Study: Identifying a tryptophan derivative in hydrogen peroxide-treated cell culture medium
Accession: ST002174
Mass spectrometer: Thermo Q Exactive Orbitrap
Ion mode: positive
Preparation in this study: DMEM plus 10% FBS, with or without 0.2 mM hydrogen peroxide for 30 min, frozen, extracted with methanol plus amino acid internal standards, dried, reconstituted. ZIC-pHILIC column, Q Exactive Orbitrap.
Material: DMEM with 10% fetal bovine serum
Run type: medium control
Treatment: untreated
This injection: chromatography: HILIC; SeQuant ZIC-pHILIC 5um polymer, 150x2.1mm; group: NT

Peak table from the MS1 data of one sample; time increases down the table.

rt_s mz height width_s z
146 212.040 7.4e4 9 -
146 172.116 6.0e4 138 -
147 239.138 2.2e5 182 1
147 257.149 3.2e4 136 -
148 884.542 1.0e5 11 1
148 212.150 8.3e4 13 -
148 212.038 8.1e4 15 -
150 904.589 2.6e5 15 1
150 838.558 1.5e5 12 1
150 339.288 1.5e5 12 -
150 627.534 1.1e5 17 1
150 766.558 9.1e4 8 1
150 812.542 7.4e4 8 -
150 836.542 4.9e4 11 -
150 387.288 3.3e4 8 -
150 311.257 3.1e4 5 -
151 385.273 1.6e5 24 -
151 612.555 1.6e5 14 1
151 648.628 1.3e5 12 1
151 369.351 1.3e5 14 1
151 762.526 1.1e5 15 1
151 902.573 1.0e5 15 1
151 646.612 9.3e4 12 1
151 876.557 7.5e4 13 1
151 577.518 6.9e4 8 1
151 788.543 6.3e4 12 -
151 620.596 6.1e4 7 -
151 660.555 4.9e4 11 -
151 426.320 4.3e4 7 -
151 90.832 3.5e4 5 -
152 362.986 1.1e5 12 -
152 638.571 1.1e5 16 -
152 662.571 1.0e5 12 1
152 584.524 1.0e5 16 1
152 194.084 7.6e4 17 -
152 646.576 7.3e4 11 -
152 887.561 6.9e4 8 -
152 412.305 5.7e4 9 -
152 640.588 4.6e4 7 -
152 159.157 4.5e4 67 -
152 625.518 4.1e4 8 -
152 336.259 3.8e4 7 -
152 634.539 3.4e4 6 -
154 362.180 3.7e5 188 1
154 663.453 1.9e5 13 1
154 566.550 1.7e5 16 1
154 751.545 1.4e5 20 -
154 753.561 1.0e5 16 -
154 644.560 8.8e4 11 -
154 536.503 8.2e4 12 -
154 610.539 7.8e4 12 -
154 400.243 7.8e4 142 -
154 760.960 5.7e4 9 -
154 68.800 5.5e4 6 -
154 636.555 4.9e4 7 -
154 729.562 4.4e4 7 -
156 702.212 2.1e5 14 1
156 448.216 1.9e5 176 1
156 682.362 1.9e5 11 1
156 532.354 1.7e5 13 -
156 294.860 1.6e5 19 3
156 540.425 1.4e5 17 -
156 638.336 1.2e5 11 -
156 540.461 1.1e5 17 -
156 800.616 1.1e5 19 1
156 510.487 1.1e5 14 -
156 487.296 1.0e5 10 -
156 787.667 7.7e4 11 -
156 568.456 7.7e4 9 -
156 823.638 6.6e4 9 -
156 270.195 6.1e4 10 -
156 850.249 5.4e4 9 -
156 503.885 4.7e4 9 -
158 724.526 3.6e5 22 1
158 814.631 3.6e5 19 1
158 637.304 3.6e5 14 1
158 820.640 2.7e5 21 1
158 554.175 2.4e5 14 1
158 628.194 1.9e5 14 -
158 794.625 1.9e5 26 -
158 441.787 1.8e5 16 2
158 489.226 1.6e5 17 -
158 436.341 1.2e5 10 -
158 568.492 1.1e5 16 -
158 429.372 1.1e5 19 -
158 496.377 1.1e5 16 -
158 776.231 1.1e5 11 1
158 444.403 1.1e5 14 -
158 420.331 1.0e5 12 -
158 334.728 9.9e4 9 -
158 796.582 9.9e4 14 -
158 544.367 9.3e4 11 -
158 184.073 8.2e4 24 -
158 812.670 8.1e4 16 -
158 398.304 7.8e4 11 -
159 692.558 3.5e5 23 1
159 506.253 3.3e5 16 1
159 437.409 3.3e5 16 -
159 720.554 3.1e5 16 1
159 832.583 3.0e5 19 1
